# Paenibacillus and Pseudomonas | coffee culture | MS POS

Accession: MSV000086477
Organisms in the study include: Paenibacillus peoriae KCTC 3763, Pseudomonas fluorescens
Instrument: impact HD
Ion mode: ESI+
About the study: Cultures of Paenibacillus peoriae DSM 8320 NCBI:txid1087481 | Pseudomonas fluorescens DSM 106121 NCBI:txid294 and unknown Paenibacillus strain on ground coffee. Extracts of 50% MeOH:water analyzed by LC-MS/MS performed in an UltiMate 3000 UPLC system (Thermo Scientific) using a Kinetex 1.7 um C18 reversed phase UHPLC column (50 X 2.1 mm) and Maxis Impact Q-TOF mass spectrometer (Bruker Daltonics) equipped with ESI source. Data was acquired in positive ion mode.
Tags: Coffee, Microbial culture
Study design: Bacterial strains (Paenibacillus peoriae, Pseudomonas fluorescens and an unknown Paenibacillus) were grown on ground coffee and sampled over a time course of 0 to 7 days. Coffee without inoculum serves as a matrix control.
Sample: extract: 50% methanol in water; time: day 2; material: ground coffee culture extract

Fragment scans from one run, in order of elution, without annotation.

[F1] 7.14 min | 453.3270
| m/z | rel. int. |
|---|---|
| 104.9479 | 2 |
| 184.8587 | 3 |
| 186.9677 | 2 |
| 188.0148 | 15 |
| 189.0199 | 4 |
| 195.0589 | 1 |
| 371.2827 | 2 |
| 451.2116 | 2 |
| 451.3077 | 2 |
| 453.3265 | 100 |

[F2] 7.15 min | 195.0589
| m/z | rel. int. |
|---|---|
| 83.0109 | 5 |
| 108.9954 | 4 |
| 110.0281 | 23 |
| 123.0017 | 15 |
| 138.0284 | 100 |
| 139.0316 | 6 |
| 195.0586 | 29 |

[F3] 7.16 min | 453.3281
| m/z | rel. int. |
|---|---|
| 104.9508 | 1 |
| 122.9993 | 1 |
| 144.0460 | 1 |
| 184.8585 | 3 |
| 186.9627 | 1 |
| 188.0153 | 15 |
| 189.0175 | 4 |
| 233.0551 | 1 |
| 451.3013 | 1 |
| 453.3279 | 100 |

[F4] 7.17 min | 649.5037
| m/z | rel. int. |
|---|---|
| 134.9664 | 4 |
| 337.2184 | 4 |
| 393.2525 | 6 |
| 609.2936 | 8 |
| 610.3022 | 4 |
| 646.4815 | 5 |
| 647.3629 | 4 |
| 647.4268 | 7 |
| 647.4814 | 14 |
| 649.5024 | 100 |

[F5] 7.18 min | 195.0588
| m/z | rel. int. |
|---|---|
| 83.0113 | 7 |
| 110.0280 | 26 |
| 123.0019 | 16 |
| 138.0283 | 100 |
| 139.0312 | 6 |
| 195.0591 | 26 |

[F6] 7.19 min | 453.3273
| m/z | rel. int. |
|---|---|
| 104.9476 | 2 |
| 120.9468 | 1 |
| 175.0022 | 1 |
| 184.8596 | 1 |
| 186.9666 | 1 |
| 188.0146 | 13 |
| 189.0190 | 3 |
| 206.0258 | 1 |
| 453.3275 | 100 |

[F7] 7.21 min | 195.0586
| m/z | rel. int. |
|---|---|
| 83.0112 | 6 |
| 108.9958 | 5 |
| 110.0277 | 21 |
| 123.0017 | 15 |
| 138.0283 | 100 |
| 139.0307 | 5 |
| 195.0588 | 26 |

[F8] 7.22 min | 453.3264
| m/z | rel. int. |
|---|---|
| 104.9494 | 1 |
| 187.0081 | 1 |
| 188.0144 | 15 |
| 189.0206 | 2 |
| 453.3265 | 100 |

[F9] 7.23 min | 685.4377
| m/z | rel. int. |
|---|---|
| 156.9513 | 1 |
| 223.0712 | 1 |
| 519.2543 | 2 |
| 520.2593 | 1 |
| 549.4366 | 3 |
| 550.4379 | 1 |
| 644.4818 | 1 |
| 683.4271 | 1 |
| 683.4741 | 1 |
| 685.4376 | 100 |

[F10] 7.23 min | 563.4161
| m/z | rel. int. |
|---|---|
| 184.8569 | 7 |
| 282.2603 | 15 |
| 299.2894 | 3 |
| 310.2932 | 11 |
| 311.2982 | 4 |
| 327.3169 | 4 |
| 560.5186 | 17 |
| 561.3959 | 4 |
| 561.5245 | 3 |
| 563.4159 | 100 |

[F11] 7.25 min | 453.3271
| m/z | rel. int. |
|---|---|
| 123.0033 | 2 |
| 134.9647 | 2 |
| 160.9848 | 1 |
| 184.8585 | 4 |
| 187.0053 | 1 |
| 188.0139 | 15 |
| 189.0188 | 2 |
| 195.0674 | 1 |
| 451.3150 | 2 |
| 453.3269 | 100 |

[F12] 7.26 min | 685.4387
| m/z | rel. int. |
|---|---|
| 120.9472 | 1 |
| 519.2582 | 2 |
| 520.2613 | 1 |
| 549.4358 | 5 |
| 550.4476 | 1 |
| 597.4435 | 1 |
| 683.4277 | 1 |
| 683.5092 | 1 |
| 685.4377 | 100 |

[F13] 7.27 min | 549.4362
| m/z | rel. int. |
|---|---|
| 104.9473 | 2 |
| 123.0011 | 1 |
| 134.9658 | 1 |
| 160.9845 | 1 |
| 182.8663 | 1 |
| 184.8569 | 3 |
| 195.0586 | 1 |
| 547.3484 | 1 |
| 547.4280 | 1 |
| 549.4368 | 100 |

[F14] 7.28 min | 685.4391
| m/z | rel. int. |
|---|---|
| 160.9862 | 1 |
| 184.8608 | 1 |
| 519.2584 | 3 |
| 520.2609 | 1 |
| 549.4366 | 11 |
| 550.4407 | 2 |
| 597.4323 | 1 |
| 644.4855 | 1 |
| 683.5051 | 1 |
| 685.4386 | 100 |

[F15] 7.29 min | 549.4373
| m/z | rel. int. |
|---|---|
| 104.9502 | 1 |
| 120.9445 | 1 |
| 165.0488 | 1 |
| 184.8575 | 2 |
| 195.0599 | 1 |
| 298.3260 | 1 |
| 346.7792 | 1 |
| 385.2968 | 1 |
| 547.4198 | 1 |
| 549.4370 | 100 |

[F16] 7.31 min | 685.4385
| m/z | rel. int. |
|---|---|
| 160.9848 | 1 |
| 341.1905 | 1 |
| 429.3238 | 1 |
| 519.2507 | 2 |
| 549.4380 | 2 |
| 550.4386 | 1 |
| 597.4467 | 1 |
| 598.4507 | 1 |
| 644.4772 | 1 |
| 685.4386 | 100 |

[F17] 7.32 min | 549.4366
| m/z | rel. int. |
|---|---|
| 104.9485 | 3 |
| 120.9447 | 3 |
| 123.0013 | 3 |
| 160.9844 | 3 |
| 184.8568 | 6 |
| 279.2147 | 4 |
| 385.2894 | 7 |
| 469.3105 | 4 |
| 547.4183 | 3 |
| 549.4378 | 100 |

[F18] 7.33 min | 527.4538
| m/z | rel. int. |
|---|---|
| 104.9485 | 8 |
| 120.9460 | 5 |
| 160.0418 | 100 |
| 161.0441 | 13 |
| 181.0498 | 4 |
| 184.8571 | 15 |
| 284.8005 | 4 |
| 295.0940 | 4 |
| 525.2849 | 12 |
| 525.3980 | 6 |

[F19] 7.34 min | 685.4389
| m/z | rel. int. |
|---|---|
| 123.0003 | 1 |
| 341.1880 | 1 |
| 519.2559 | 3 |
| 520.2665 | 1 |
| 597.4529 | 1 |
| 600.4091 | 1 |
| 682.4764 | 1 |
| 683.4363 | 1 |
| 683.5024 | 1 |
| 685.4379 | 100 |

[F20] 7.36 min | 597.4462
| m/z | rel. int. |
|---|---|
| 216.0772 | 11 |
| 263.1028 | 6 |
| 301.1995 | 13 |
| 341.1915 | 81 |
| 342.1954 | 27 |
| 430.3260 | 6 |
| 497.2845 | 11 |
| 519.2573 | 100 |
| 520.2599 | 14 |
| 597.4454 | 57 |

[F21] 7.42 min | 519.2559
| m/z | rel. int. |
|---|---|
| 104.9482 | 4 |
| 186.9677 | 5 |
| 237.1225 | 4 |
| 309.1482 | 4 |
| 320.2372 | 4 |
| 333.1549 | 4 |
| 517.3734 | 11 |
| 519.2571 | 100 |

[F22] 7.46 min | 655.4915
| m/z | rel. int. |
|---|---|
| 319.2094 | 3 |
| 320.2178 | 3 |
| 339.1628 | 3 |
| 355.1551 | 3 |
| 653.4788 | 4 |
| 655.4911 | 100 |

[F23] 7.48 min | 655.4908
| m/z | rel. int. |
|---|---|
| 186.9642 | 2 |
| 237.0807 | 2 |
| 319.2112 | 7 |
| 652.3815 | 5 |
| 652.5300 | 3 |
| 653.3016 | 2 |
| 653.3615 | 2 |
| 653.4169 | 2 |
| 653.4873 | 4 |
| 655.4919 | 100 |

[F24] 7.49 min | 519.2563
| m/z | rel. int. |
|---|---|
| 193.0540 | 5 |
| 517.3239 | 5 |
| 517.3719 | 8 |
| 519.2560 | 100 |

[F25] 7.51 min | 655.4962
| m/z | rel. int. |
|---|---|
| 223.0715 | 3 |
| 311.1266 | 4 |
| 319.2088 | 8 |
| 375.2436 | 8 |
| 653.4053 | 3 |
| 655.4925 | 100 |

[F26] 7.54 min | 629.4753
| m/z | rel. int. |
|---|---|
| 123.0028 | 3 |
| 197.0512 | 3 |
| 317.1915 | 10 |
| 318.2022 | 3 |
| 373.2238 | 5 |
| 472.3382 | 3 |
| 627.3740 | 3 |
| 627.4888 | 4 |
| 627.5334 | 8 |
| 629.4768 | 100 |

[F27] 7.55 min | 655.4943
| m/z | rel. int. |
|---|---|
| 160.9858 | 7 |
| 266.1101 | 5 |
| 293.1312 | 7 |
| 337.0978 | 8 |
| 375.2401 | 7 |
| 519.2549 | 5 |
| 573.3901 | 5 |
| 652.5206 | 7 |
| 653.4813 | 7 |
| 655.4921 | 100 |

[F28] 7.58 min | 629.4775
| m/z | rel. int. |
|---|---|
| 104.9493 | 8 |
| 186.9669 | 6 |
| 193.0515 | 8 |
| 267.1037 | 6 |
| 317.1909 | 11 |
| 373.2292 | 8 |
| 549.4416 | 5 |
| 627.4543 | 7 |
| 627.5305 | 14 |
| 629.4726 | 100 |

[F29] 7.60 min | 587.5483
| m/z | rel. int. |
|---|---|
| 137.0207 | 1 |
| 156.9515 | 2 |
| 160.9836 | 1 |
| 255.0966 | 1 |
| 293.1157 | 1 |
| 331.9172 | 1 |
| 585.4257 | 1 |
| 585.4874 | 1 |
| 585.5289 | 2 |
| 587.5477 | 100 |

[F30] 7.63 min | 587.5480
| m/z | rel. int. |
|---|---|
| 160.9817 | 1 |
| 175.0043 | 1 |
| 181.0502 | 1 |
| 186.9658 | 1 |
| 195.0584 | 1 |
| 561.9130 | 1 |
| 584.4359 | 1 |
| 585.4798 | 1 |
| 585.5427 | 1 |
| 587.5468 | 100 |

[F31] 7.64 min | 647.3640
| m/z | rel. int. |
|---|---|
| 123.0002 | 2 |
| 134.9613 | 2 |
| 337.0898 | 3 |
| 587.4976 | 3 |
| 644.4813 | 4 |
| 645.4397 | 2 |
| 645.5493 | 2 |
| 647.3663 | 100 |

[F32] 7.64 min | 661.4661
| m/z | rel. int. |
|---|---|
| 104.9481 | 6 |
| 225.0500 | 25 |
| 489.3140 | 7 |
| 495.2726 | 6 |
| 546.3785 | 6 |
| 601.4426 | 15 |
| 602.4372 | 5 |
| 658.5078 | 29 |
| 659.5162 | 18 |
| 661.4669 | 100 |

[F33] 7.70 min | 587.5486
| m/z | rel. int. |
|---|---|
| 137.0198 | 3 |
| 181.0535 | 4 |
| 295.1364 | 3 |
| 565.9210 | 3 |
| 585.3312 | 3 |
| 585.4552 | 5 |
| 587.5479 | 100 |

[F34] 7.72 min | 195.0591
| m/z | rel. int. |
|---|---|
| 83.0113 | 9 |
| 108.9962 | 5 |
| 110.0283 | 29 |
| 123.0024 | 16 |
| 138.0290 | 100 |
| 139.0312 | 7 |
| 195.0604 | 30 |

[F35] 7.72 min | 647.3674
| m/z | rel. int. |
|---|---|
| 104.9449 | 2 |
| 181.0511 | 2 |
| 608.4278 | 3 |
| 644.4745 | 3 |
| 645.4798 | 2 |
| 647.3672 | 100 |

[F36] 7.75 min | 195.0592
| m/z | rel. int. |
|---|---|
| 68.9922 | 4 |
| 83.0112 | 10 |
| 110.0269 | 17 |
| 123.0029 | 7 |
| 138.0286 | 100 |
| 139.0303 | 7 |
| 195.0584 | 23 |

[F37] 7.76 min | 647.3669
| m/z | rel. int. |
|---|---|
| 235.0595 | 5 |
| 608.4244 | 12 |
| 645.4174 | 5 |
| 645.5100 | 7 |
| 645.5530 | 7 |
| 647.3664 | 100 |

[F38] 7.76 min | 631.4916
| m/z | rel. int. |
|---|---|
| 319.2080 | 7 |
| 320.2081 | 6 |
| 530.3701 | 6 |
| 586.4340 | 5 |
| 629.3752 | 28 |
| 629.4576 | 6 |
| 629.5104 | 4 |
| 629.5575 | 16 |
| 631.4929 | 100 |

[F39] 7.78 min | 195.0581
| m/z | rel. int. |
|---|---|
| 83.0109 | 9 |
| 108.9969 | 7 |
| 110.0293 | 12 |
| 123.0011 | 13 |
| 124.0058 | 4 |
| 138.0280 | 100 |
| 139.0309 | 6 |
| 195.0598 | 30 |

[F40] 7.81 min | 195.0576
| m/z | rel. int. |
|---|---|
| 83.0109 | 6 |
| 110.0277 | 13 |
| 123.0021 | 9 |
| 138.0277 | 100 |
| 139.0305 | 5 |
| 195.0569 | 33 |

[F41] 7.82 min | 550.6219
| m/z | rel. int. |
|---|---|
| 123.0057 | 3 |
| 174.9658 | 3 |
| 535.4001 | 5 |
| 550.6234 | 100 |

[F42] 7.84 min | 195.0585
| m/z | rel. int. |
|---|---|
| 83.0122 | 9 |
| 110.0271 | 18 |
| 123.0031 | 6 |
| 138.0281 | 100 |
| 195.0582 | 25 |

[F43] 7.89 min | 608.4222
| m/z | rel. int. |
|---|---|
| 181.0501 | 2 |
| 195.0721 | 3 |
| 310.2923 | 5 |
| 335.1703 | 3 |
| 605.4203 | 7 |
| 608.4235 | 100 |

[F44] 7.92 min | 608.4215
| m/z | rel. int. |
|---|---|
| 134.9660 | 5 |
| 160.9906 | 5 |
| 186.9643 | 7 |
| 267.1065 | 4 |
| 282.2617 | 11 |
| 605.3793 | 5 |
| 605.4503 | 8 |
| 605.5588 | 4 |
| 606.3837 | 6 |
| 608.4216 | 100 |

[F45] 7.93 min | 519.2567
| m/z | rel. int. |
|---|---|
| 186.9631 | 3 |
| 217.0818 | 4 |
| 236.2175 | 3 |
| 314.0287 | 3 |
| 517.3891 | 7 |
| 519.2566 | 100 |

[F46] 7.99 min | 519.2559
| m/z | rel. int. |
|---|---|
| 104.9498 | 5 |
| 123.0004 | 4 |
| 173.0474 | 4 |
| 181.0553 | 5 |
| 195.0692 | 3 |
| 249.1277 | 3 |
| 516.4522 | 3 |
| 517.2632 | 6 |
| 517.3718 | 3 |
| 519.2560 | 100 |

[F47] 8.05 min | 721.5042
| m/z | rel. int. |
|---|---|
| 104.9497 | 6 |
| 325.1939 | 9 |
| 326.1978 | 4 |
| 639.4979 | 84 |
| 640.4993 | 38 |
| 641.5090 | 7 |
| 685.4388 | 100 |
| 686.4431 | 10 |

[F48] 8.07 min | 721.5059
| m/z | rel. int. |
|---|---|
| 104.9482 | 10 |
| 325.1962 | 8 |
| 639.5010 | 91 |
| 640.5049 | 39 |
| 641.5032 | 8 |
| 685.4431 | 100 |
| 686.4482 | 15 |

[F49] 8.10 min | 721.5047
| m/z | rel. int. |
|---|---|
| 104.9488 | 7 |
| 325.1966 | 7 |
| 639.4968 | 97 |
| 640.5028 | 44 |
| 641.5043 | 9 |
| 685.4402 | 100 |
| 686.4390 | 12 |

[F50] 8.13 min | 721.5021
| m/z | rel. int. |
|---|---|
| 104.9476 | 9 |
| 325.1950 | 11 |
| 639.4951 | 100 |
| 640.4995 | 44 |
| 641.5087 | 9 |
| 685.4380 | 64 |
| 686.4419 | 9 |

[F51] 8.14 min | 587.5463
| m/z | rel. int. |
|---|---|
| 134.9633 | 3 |
| 156.9589 | 2 |
| 174.9996 | 3 |
| 195.0605 | 2 |
| 221.0883 | 3 |
| 529.3859 | 2 |
| 580.9334 | 2 |
| 585.4484 | 33 |
| 585.5229 | 3 |
| 587.5478 | 100 |

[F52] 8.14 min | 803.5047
| m/z | rel. int. |
|---|---|
| 104.9465 | 16 |
| 186.9652 | 12 |
| 639.4968 | 100 |
| 640.4985 | 34 |
| 641.5012 | 12 |

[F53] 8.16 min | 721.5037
| m/z | rel. int. |
|---|---|
| 104.9478 | 9 |
| 325.1977 | 10 |
| 639.4969 | 87 |
| 640.4985 | 33 |
| 641.5048 | 10 |
| 685.4394 | 100 |
| 686.4405 | 12 |

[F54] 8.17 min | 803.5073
| m/z | rel. int. |
|---|---|
| 104.9482 | 19 |
| 138.0528 | 9 |
| 142.0853 | 6 |
| 142.1230 | 4 |
| 184.8611 | 4 |
| 186.9654 | 13 |
| 639.4984 | 100 |
| 640.4980 | 41 |
| 641.5034 | 10 |

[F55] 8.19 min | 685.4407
| m/z | rel. int. |
|---|---|
| 685.4409 | 100 |

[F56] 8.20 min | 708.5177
| m/z | rel. int. |
|---|---|
| 495.2615 | 69 |
| 496.2679 | 18 |
| 551.3285 | 100 |
| 552.3307 | 31 |
| 553.3365 | 10 |
| 607.3942 | 77 |
| 608.3962 | 34 |
| 639.5034 | 14 |
| 663.4595 | 60 |
| 664.4615 | 35 |

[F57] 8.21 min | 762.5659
| m/z | rel. int. |
|---|---|
| 95.9979 | 14 |
| 97.0325 | 4 |
| 98.0508 | 34 |
| 100.0668 | 100 |
| 101.0701 | 5 |
| 102.0832 | 12 |
| 664.4689 | 4 |
| 685.4408 | 86 |
| 686.4448 | 19 |

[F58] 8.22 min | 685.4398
| m/z | rel. int. |
|---|---|
| 685.4402 | 100 |

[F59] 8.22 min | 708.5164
| m/z | rel. int. |
|---|---|
| 439.1956 | 13 |
| 495.2616 | 71 |
| 496.2647 | 24 |
| 551.3271 | 93 |
| 552.3317 | 27 |
| 607.3924 | 100 |
| 608.3959 | 43 |
| 609.4036 | 11 |
| 663.4567 | 76 |
| 664.4615 | 30 |

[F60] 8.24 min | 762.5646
| m/z | rel. int. |
|---|---|
| 95.9984 | 15 |
| 97.0298 | 7 |
| 98.0513 | 27 |
| 100.0670 | 100 |
| 101.0700 | 6 |
| 102.0827 | 10 |
| 685.4402 | 84 |
| 686.4421 | 19 |
